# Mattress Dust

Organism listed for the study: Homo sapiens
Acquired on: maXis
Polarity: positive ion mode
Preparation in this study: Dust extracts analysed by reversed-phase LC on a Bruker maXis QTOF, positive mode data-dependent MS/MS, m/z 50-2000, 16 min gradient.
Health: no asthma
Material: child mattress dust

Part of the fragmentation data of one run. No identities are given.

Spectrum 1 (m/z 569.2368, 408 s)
strong (>30%): 155.071 173.080 251.079 273.063 361.116
medium (5-30%): 111.045 163.027 217.107 255.055 289.106 291.074 317.091 322.117 344.128 362.122 430.166 430.666 489.166

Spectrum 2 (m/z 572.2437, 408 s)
strong (>30%): 155.070 173.080 251.080 273.061 572.243
medium (5-30%): 111.045 217.106 252.081 291.076 317.089 322.117 344.127 361.118 362.120 430.166 430.668 431.167 489.165

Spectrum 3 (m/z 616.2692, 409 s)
strong (>30%): 616.270
medium (5-30%): 155.071 173.081 251.079 273.064 361.115 489.162 613.262 613.763 614.263
weak (<5%): 111.045 181.062 217.106 261.131 274.060 291.073 543.240 614.765

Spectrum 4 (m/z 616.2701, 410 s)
strong (>30%): 616.270
medium (5-30%): 155.070 173.081 251.080 273.065 361.117 613.260 613.761 614.264
weak (<5%): 111.044 156.072 217.107 261.132 291.073 317.091 362.120 489.161 614.763

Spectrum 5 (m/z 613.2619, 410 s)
strong (>30%): 155.070 173.080 251.080 273.065 361.115 613.262
medium (5-30%): 111.045 156.072 199.096 217.106 261.129 289.112 291.073 358.156 444.189 466.209 471.151 489.164

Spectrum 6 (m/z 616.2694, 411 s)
strong (>30%): 155.070 616.267
medium (5-30%): 111.045 156.074 173.081 217.106 251.080 257.089 261.128 273.064 289.105 291.074 361.115 489.168 613.254 613.766 614.268
weak (<5%): 389.181

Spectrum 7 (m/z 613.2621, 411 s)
strong (>30%): 111.045 155.070 173.081 251.081 273.063 291.075 361.116 613.259
medium (5-30%): 156.074 217.109 250.109 261.129 423.202 430.165 433.206 466.706 489.170 611.302

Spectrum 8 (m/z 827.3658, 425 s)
strong (>30%): 827.367
weak (<5%): 465.201 825.350

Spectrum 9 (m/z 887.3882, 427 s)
strong (>30%): 887.388
weak (<5%): 155.073

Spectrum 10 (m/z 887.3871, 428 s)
strong (>30%): 887.388
weak (<5%): 155.072

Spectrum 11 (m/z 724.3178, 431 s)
strong (>30%): 724.317
medium (5-30%): 155.069 173.079 721.310 721.812
weak (<5%): 111.046 217.107 251.081 261.130 361.117 433.204 466.206 466.712 496.225 552.251 552.747 574.256 722.309

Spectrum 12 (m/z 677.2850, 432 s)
strong (>30%): 155.069 173.079 217.106 361.114
medium (5-30%): 111.045 156.073 174.082 251.078 273.065 389.181 430.165 430.663 433.200 489.162 516.197 516.708 538.215 552.751

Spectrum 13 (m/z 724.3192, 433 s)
strong (>30%): 724.319
medium (5-30%): 155.069 217.108 721.305 721.818
weak (<5%): 111.045 156.070 173.080 218.112 251.083 358.161 361.120 433.203 466.207 466.716 574.759 706.270 722.319

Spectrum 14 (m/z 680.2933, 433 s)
strong (>30%): 680.293
medium (5-30%): 111.044 155.069 173.082 217.106 273.064 361.117 430.168
weak (<5%): 156.075 174.076 251.081 261.132 314.133 322.118 362.114 489.167 538.217 574.264

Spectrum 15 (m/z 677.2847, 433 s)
strong (>30%): 155.071 173.080 217.104 251.077
medium (5-30%): 111.045 199.100 273.065 300.097 361.116 422.180 430.164 433.204 466.211 471.154 489.160 490.168 516.198 538.710

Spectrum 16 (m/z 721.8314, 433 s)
strong (>30%): 155.070 173.080 217.107
medium (5-30%): 101.062 111.047 251.086 261.132 273.067 361.116 389.179 433.204 444.195 445.201 466.207 561.257 574.258 574.757 649.306

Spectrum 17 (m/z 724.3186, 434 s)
strong (>30%): 724.318
medium (5-30%): 155.068 217.107 361.111 433.203
weak (<5%): 149.074 156.075 173.081 218.105 251.078 389.183 434.213 466.210 489.167 660.794 721.307

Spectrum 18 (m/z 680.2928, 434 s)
strong (>30%): 680.292
medium (5-30%): 111.045 155.070 173.080 217.106 251.081 261.129 430.167
weak (<5%): 361.113 466.708 561.253

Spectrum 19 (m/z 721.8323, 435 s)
strong (>30%): 155.069 173.082 217.107 434.203
medium (5-30%): 358.154 444.196 660.293

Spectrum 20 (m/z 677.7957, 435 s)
strong (>30%): 111.045 155.069 173.080 217.107 361.115
medium (5-30%): 156.075 251.080 273.061 430.163 433.203 489.168 538.213

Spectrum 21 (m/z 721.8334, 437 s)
strong (>30%): 155.070 217.105
medium (5-30%): 173.079 261.129 433.207

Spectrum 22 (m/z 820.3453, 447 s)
strong (>30%): 820.344
medium (5-30%): 155.071 173.082 217.106 219.072 251.075 361.116 433.204 489.160 705.263 816.870
weak (<5%): 111.042

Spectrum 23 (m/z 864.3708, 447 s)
strong (>30%): 864.372
medium (5-30%): 111.044 155.069 173.079 217.106 345.142 361.117 433.202 861.359 861.865 862.368 862.863

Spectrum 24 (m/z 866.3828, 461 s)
strong (>30%): 866.381
medium (5-30%): 155.071 173.080 174.087 199.094 217.106 433.212

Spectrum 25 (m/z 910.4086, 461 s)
strong (>30%): 910.407
medium (5-30%): 155.070 173.082 217.107 433.205 434.205
weak (<5%): 345.148 389.174

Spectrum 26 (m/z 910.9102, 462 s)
strong (>30%): 910.913
medium (5-30%): 111.043 155.068 173.081 217.107 227.130 389.181 433.205 650.306

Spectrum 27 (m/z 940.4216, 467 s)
strong (>30%): 940.423
medium (5-30%): 155.071 173.083 217.106 261.133 389.178 433.206 937.420 937.923
weak (<5%): 111.047 156.071 218.111 327.147 434.205 574.269 649.304 768.369 938.411

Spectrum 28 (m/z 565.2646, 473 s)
strong (>30%): 385.289 467.296
medium (5-30%): 386.294 439.296 468.301 469.300 485.308 565.264
weak (<5%): 299.106

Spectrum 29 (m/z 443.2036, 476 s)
strong (>30%): 443.204
medium (5-30%): 142.937 363.243

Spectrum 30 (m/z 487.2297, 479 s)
strong (>30%): 487.230
medium (5-30%): 142.938 367.281 407.271 419.176 437.189
weak (<5%): 133.086 239.144 365.139 383.150 383.274 401.161

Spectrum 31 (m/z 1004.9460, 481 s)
strong (>30%): 1004.945
medium (5-30%): 155.069 173.080 217.107 218.113 389.177 433.200 561.257 649.307 650.291 1002.402
weak (<5%): 261.130 682.821

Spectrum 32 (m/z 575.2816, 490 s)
strong (>30%): 575.282
medium (5-30%): 149.025 455.334 456.339 495.328 573.399

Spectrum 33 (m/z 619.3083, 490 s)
strong (>30%): 619.307
medium (5-30%): 499.361 617.420
weak (<5%): 539.357

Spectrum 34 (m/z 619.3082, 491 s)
strong (>30%): 619.308
medium (5-30%): 499.362 617.421
weak (<5%): 239.083 500.362 617.378

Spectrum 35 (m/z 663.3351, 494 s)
strong (>30%): 663.336
weak (<5%): 133.086 177.114 265.098 543.388 544.389 545.394 561.394 562.406 563.398 583.369 661.397 661.448

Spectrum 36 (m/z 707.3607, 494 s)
strong (>30%): 707.360
weak (<5%): 587.409 588.410 605.421 606.426 607.432 608.435 705.476

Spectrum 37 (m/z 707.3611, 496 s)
strong (>30%): 707.361
weak (<5%): 587.410 588.422 605.418 606.422 607.427 705.411

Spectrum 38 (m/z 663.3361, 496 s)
strong (>30%): 663.335
medium (5-30%): 543.387

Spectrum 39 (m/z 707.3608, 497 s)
strong (>30%): 707.361
medium (5-30%): 587.415 607.428
weak (<5%): 605.429 606.414

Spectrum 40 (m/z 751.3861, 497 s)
strong (>30%): 751.389
weak (<5%): 133.087 631.434 650.453 651.458

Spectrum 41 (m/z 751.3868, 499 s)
strong (>30%): 751.386

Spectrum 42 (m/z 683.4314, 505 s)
strong (>30%): 683.434
weak (<5%): 605.415

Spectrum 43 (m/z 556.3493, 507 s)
strong (>30%): 556.349
medium (5-30%): 133.087 144.077 333.190 377.208 385.259

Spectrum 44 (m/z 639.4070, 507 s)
strong (>30%): 639.408
weak (<5%): 553.296

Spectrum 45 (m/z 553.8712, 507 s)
strong (>30%): 551.353 552.357
medium (5-30%): 133.084 144.079 166.088 177.112 333.186

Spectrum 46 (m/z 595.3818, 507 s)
strong (>30%): 595.380
weak (<5%): 509.271

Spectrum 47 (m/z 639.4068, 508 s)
strong (>30%): 639.408
weak (<5%): 553.292

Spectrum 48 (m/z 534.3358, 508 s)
strong (>30%): 534.335
medium (5-30%): 133.084 144.078 166.089 333.188 385.254
weak (<5%): 177.112 531.326 532.348

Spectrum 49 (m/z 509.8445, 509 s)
strong (>30%): 507.328 508.330
medium (5-30%): 133.085 144.075 166.088 177.112 221.138 333.187
weak (<5%): 169.199 204.994 289.160 371.245 375.208 377.214 389.221

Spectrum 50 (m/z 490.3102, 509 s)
strong (>30%): 490.309
medium (5-30%): 177.111 333.186
weak (<5%): 133.086 144.077 166.089 221.141 289.162 301.206 377.216 419.231 451.202 487.303 487.356 487.796

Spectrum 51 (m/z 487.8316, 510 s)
strong (>30%): 133.084 144.074 166.087 177.110 333.186 377.213 399.276 419.222
medium (5-30%): 155.097 188.100 199.094 289.161 331.180 375.199 378.218 421.235

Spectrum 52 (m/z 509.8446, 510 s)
strong (>30%): 507.328 508.331
medium (5-30%): 133.084 177.112
weak (<5%): 144.075 171.062 289.160 333.189 377.213 421.219

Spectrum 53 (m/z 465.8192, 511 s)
strong (>30%): 463.303 464.305
medium (5-30%): 133.086 144.079 177.112 221.136 289.164 333.190 337.160 377.206 443.274
weak (<5%): 102.064 156.073 189.043 233.065 331.168 399.267 463.237

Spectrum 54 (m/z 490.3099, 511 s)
strong (>30%): 490.309
medium (5-30%): 133.084 144.076 166.088 177.114 289.159 333.190 487.294 487.356 487.794

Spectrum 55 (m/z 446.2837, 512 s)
strong (>30%): 446.284
medium (5-30%): 133.085 177.110 333.185 443.332 443.776
weak (<5%): 144.075 290.158 377.219 419.212 437.237 443.273 444.274 444.335

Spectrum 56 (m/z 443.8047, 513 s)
strong (>30%): 133.084 144.077 166.089 177.109 233.068 289.160 333.187

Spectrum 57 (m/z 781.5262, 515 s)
strong (>30%): 781.526

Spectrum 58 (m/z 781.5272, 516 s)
strong (>30%): 781.528

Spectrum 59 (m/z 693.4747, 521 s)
strong (>30%): 693.474

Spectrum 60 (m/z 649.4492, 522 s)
strong (>30%): 649.448

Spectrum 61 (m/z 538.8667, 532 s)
strong (>30%): 133.086 144.076 155.097 166.086 177.112 178.116 221.139 289.162 333.189 341.317 377.212 419.222
medium (5-30%): 188.102

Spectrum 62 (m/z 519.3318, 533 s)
strong (>30%): 517.370 519.331
medium (5-30%): 133.084
weak (<5%): 162.990 166.088 177.112 178.984 181.002 289.162 359.210 375.215 385.259 516.826

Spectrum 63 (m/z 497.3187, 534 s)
strong (>30%): 497.319
medium (5-30%): 133.086 144.076 177.111 333.187
weak (<5%): 134.084 221.137 289.158 331.166 377.217 413.294 419.219 427.208 481.262 494.312 494.806

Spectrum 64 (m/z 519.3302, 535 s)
strong (>30%): 517.370 519.332
medium (5-30%): 166.091 359.207 439.173 516.831
weak (<5%): 144.076 282.277

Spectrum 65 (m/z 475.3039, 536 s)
strong (>30%): 473.342 475.304
medium (5-30%): 144.074 166.087 177.109 221.139 282.274 333.188 377.209
weak (<5%): 133.084 289.161 375.196 472.293

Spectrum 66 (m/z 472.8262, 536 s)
strong (>30%): 133.086 144.076 166.089 173.074 177.113 221.137 282.276 289.164 333.188 377.215 399.283 437.235

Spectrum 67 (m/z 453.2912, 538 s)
strong (>30%): 453.291
medium (5-30%): 133.086 144.076 177.109 333.191 437.227 450.285 450.786

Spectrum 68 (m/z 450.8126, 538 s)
strong (>30%): 133.086 369.294 370.294
medium (5-30%): 144.072 177.111 221.135 289.159 333.184 377.208 437.235

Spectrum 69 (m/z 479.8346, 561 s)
strong (>30%): 133.086 144.078 177.110 333.186
medium (5-30%): 188.102 221.139 289.160

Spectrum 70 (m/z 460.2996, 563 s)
strong (>30%): 460.299
medium (5-30%): 133.084 144.076 177.110 221.138 333.186 377.213

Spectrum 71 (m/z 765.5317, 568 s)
strong (>30%): 765.532

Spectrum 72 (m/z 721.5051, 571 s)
strong (>30%): 721.505
weak (<5%): 177.109

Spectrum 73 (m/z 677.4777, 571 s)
strong (>30%): 677.479

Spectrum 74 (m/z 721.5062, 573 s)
strong (>30%): 721.506
